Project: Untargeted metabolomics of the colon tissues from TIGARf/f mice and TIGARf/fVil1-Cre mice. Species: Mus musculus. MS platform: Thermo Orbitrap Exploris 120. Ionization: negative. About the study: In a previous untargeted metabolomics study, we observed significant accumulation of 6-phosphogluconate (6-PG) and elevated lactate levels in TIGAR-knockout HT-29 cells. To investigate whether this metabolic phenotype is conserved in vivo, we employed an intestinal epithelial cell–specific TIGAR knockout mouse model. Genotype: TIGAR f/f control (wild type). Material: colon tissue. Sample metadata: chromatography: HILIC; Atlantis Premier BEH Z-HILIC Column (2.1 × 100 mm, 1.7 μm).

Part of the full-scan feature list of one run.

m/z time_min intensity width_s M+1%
585.039 5.33 6.5e5 3 -
280.013 5.33 4.0e5 4 -
475.066 5.33 3.9e5 1 -
445.056 5.33 3.1e5 2 -
428.057 5.33 2.9e6 2 14
163.025 5.33 1.5e6 3 -
207.015 5.33 8.1e5 2 -
220.976 5.33 7.6e5 3 -
597.074 5.33 6.5e5 2 -
248.969 5.33 6.3e5 3 -
72.009 5.33 5.3e5 4 -
505.005 5.33 3.4e5 1 -
543.133 5.33 3.3e5 2 -
489.046 5.33 3.3e5 1 -
171.006 5.33 3.1e5 3 -
89.024 5.34 2.4e6 6 -
105.019 5.34 1.7e6 2 -
134.035 5.34 1.6e6 3 -
269.088 5.34 9.0e5 3 -
450.039 5.34 7.2e5 2 -
72.993 5.34 5.8e5 4 -
321.985 5.34 5.5e5 2 -
272.054 5.34 4.5e5 4 -
322.983 5.34 4.4e5 3 -
605.059 5.34 3.9e5 2 -
345.014 5.34 3.2e5 2 -
193.035 5.34 3.3e6 4 -
362.041 5.34 2.4e6 2 15
168.989 5.34 1.4e6 7 -
320.987 5.34 1.0e6 3 -
365.018 5.34 7.7e5 2 -
272.045 5.34 6.4e5 2 -
133.014 5.34 6.1e5 7 -
345.027 5.34 5.0e5 2 -
303.024 5.34 4.7e5 2 -
99.926 5.34 3.3e5 2 -
231.062 5.35 2.0e6 1 -
100.934 5.35 1.3e6 7 -
113.024 5.35 8.1e5 5 -
189.021 5.35 7.5e5 2 -
115.921 5.35 7.2e5 2 -
131.035 5.35 5.8e5 4 -
295.094 5.35 3.9e5 2 -
321.130 5.35 3.6e5 2 -
375.050 5.35 3.1e5 2 -
309.032 5.35 9.4e5 2 -
132.028 5.35 7.3e5 2 -
125.965 5.35 6.6e5 4 -
143.976 5.35 6.5e5 2 -
231.956 5.35 3.8e5 2 -
424.090 5.35 3.4e5 2 -
193.035 5.36 3.3e6 2 -
331.014 5.36 7.2e5 2 -
154.012 5.36 4.4e5 7 -
346.987 5.36 4.4e5 2 -
278.034 5.36 3.6e5 5 -
89.024 5.36 2.1e6 2 -
231.062 5.36 1.9e6 2 12
101.024 5.36 1.0e6 1 -
448.103 5.36 5.4e5 3 -
280.104 5.36 3.8e5 3 -
200.056 5.37 1.8e6 7 -
225.099 5.37 1.1e6 3 14
426.161 5.37 3.1e5 4 -
274.105 5.37 9.7e5 3 -
261.073 5.38 2.8e6 3 11
478.048 5.38 6.7e5 3 -
200.056 5.38 2.0e6 2 -
168.981 5.38 4.8e5 3 -
422.953 5.38 4.3e5 3 -
500.030 5.38 4.0e5 4 16
243.062 5.39 3.2e5 3 -
188.056 5.39 9.3e5 1 -
345.010 5.39 6.3e5 3 15
296.008 5.40 2.5e6 7 -
193.035 5.40 1.9e6 3 -
224.023 5.40 1.5e6 3 6
89.024 5.40 1.9e6 4 -
124.007 5.40 1.0e6 4 -
217.008 5.40 8.8e5 5 5
247.971 5.40 7.1e5 8 -
194.906 5.40 5.4e5 7 -
134.895 5.40 4.5e5 4 -
146.966 5.41 4.7e5 2 -
377.113 5.41 8.7e5 3 14
144.067 5.41 5.1e5 1 -
134.047 5.42 4.3e5 2 -
678.821 5.42 3.4e5 10 78
236.015 5.42 3.8e5 7 -
278.013 5.43 4.9e5 3 10
141.017 5.43 1.8e6 7 -
253.050 5.43 3.8e5 3 10
102.056 5.43 7.6e5 2 -
146.966 5.43 7.2e5 3 -
217.003 5.43 6.3e5 18 7
175.044 5.43 3.9e5 1 -
112.052 5.44 1.1e6 4 -
239.034 5.44 6.9e5 4 10
304.115 5.44 5.8e5 3 13
334.126 5.44 3.0e6 4 14
287.982 5.44 5.3e5 3 -
316.115 5.44 5.0e5 4 12
273.034 5.44 4.0e5 3 9
170.046 5.45 2.7e6 3 8
144.067 5.45 1.0e6 2 8
102.056 5.45 6.6e5 2 -
182.043 5.45 6.2e5 1 -
425.568 5.45 3.7e5 4 34
87.009 5.45 3.6e5 4 -
141.017 5.47 1.8e6 1 -
259.018 5.47 9.8e5 3 8
71.014 5.47 7.7e5 4 -
182.044 5.47 7.3e5 2 9
142.051 5.47 5.8e5 3 8
116.072 5.47 3.8e5 5 -
351.119 5.47 5.5e5 3 22
112.040 5.48 8.2e5 3 10
156.030 5.48 3.2e6 3 7
115.004 5.48 2.5e6 3 4
371.070 5.48 8.5e5 2 11
71.014 5.48 7.3e5 2 -
168.989 5.49 1.1e6 1 -
96.993 5.49 3.1e5 3 -
337.078 5.49 7.0e5 2 18
101.024 5.50 8.2e5 1 -
273.966 5.50 7.6e5 3 -
554.114 5.50 1.0e6 1 22
272.089 5.50 9.3e5 2 12
365.001 5.50 8.3e5 2 -
412.031 5.50 3.5e5 3 -
87.009 5.51 7.2e5 4 -
537.016 5.51 3.6e5 2 -
212.963 5.51 3.5e5 3 -
311.015 5.51 3.2e5 2 -
196.895 5.51 2.0e6 4 -
229.012 5.51 1.4e6 1 -
147.030 5.51 1.0e6 5 -
363.033 5.51 6.3e5 2 -
800.070 5.51 5.1e5 2 24
268.937 5.51 4.8e5 2 -
168.981 5.52 1.1e6 4 -
366.965 5.52 1.1e6 2 -
105.019 5.52 1.0e6 4 -
541.035 5.52 9.2e5 2 19
271.931 5.52 8.7e5 2 23
250.973 5.52 8.6e5 2 -
240.018 5.52 6.2e5 2 -
178.884 5.52 5.0e5 4 -
402.986 5.52 3.6e5 2 -
713.049 5.52 3.5e5 2 34
258.038 5.52 1.7e6 3 9
252.018 5.52 1.5e6 2 8
401.025 5.52 5.0e5 2 -
408.046 5.52 1.9e6 3 -
390.036 5.52 1.5e6 4 -
298.024 5.52 7.3e5 4 -
304.115 5.52 3.4e5 4 -
369.021 5.53 1.9e6 4 -
364.949 5.53 7.4e5 2 -
313.014 5.53 4.5e5 3 -
216.945 5.53 4.4e5 3 -
400.971 5.53 4.0e5 2 -
348.036 5.53 7.3e5 3 -
165.040 5.53 6.8e5 5 -
577.059 5.53 3.9e5 2 -
303.035 5.53 3.6e5 3 -
695.087 5.54 3.0e6 2 23
201.071 5.54 7.9e5 4 22
717.068 5.54 5.4e5 3 34
384.995 5.54 4.5e5 3 -
365.053 5.54 4.2e5 3 -
446.965 5.54 3.8e5 3 -
517.038 5.54 3.2e6 2 19
202.079 5.54 2.1e6 4 18
954.121 5.54 1.1e6 2 31
211.001 5.54 7.6e5 3 -
402.994 5.54 7.3e5 2 -
563.069 5.54 6.0e5 3 21
225.007 5.54 5.3e5 3 -
74.025 5.54 5.3e5 9 -
558.064 5.55 3.0e6 4 21
302.534 5.55 2.0e6 3 -
203.087 5.55 1.2e6 4 -
111.020 5.55 7.3e5 4 -
217.016 5.55 6.9e5 4 -
976.103 5.55 4.8e5 3 33
362.934 5.55 4.0e5 2 -
380.944 5.55 2.3e6 2 -
248.957 5.55 2.2e6 2 4
145.014 5.55 1.9e6 4 8
314.019 5.55 1.6e6 4 11
112.052 5.55 1.2e6 8 -
399.009 5.55 1.1e6 3 10
494.047 5.55 8.2e5 3 -
228.957 5.55 7.6e5 2 -
644.030 5.55 5.5e5 4 -
242.034 5.55 4.4e5 2 -
373.021 5.55 4.4e5 4 23
209.030 5.55 3.2e5 4 -
270.073 5.55 3.2e5 2 -
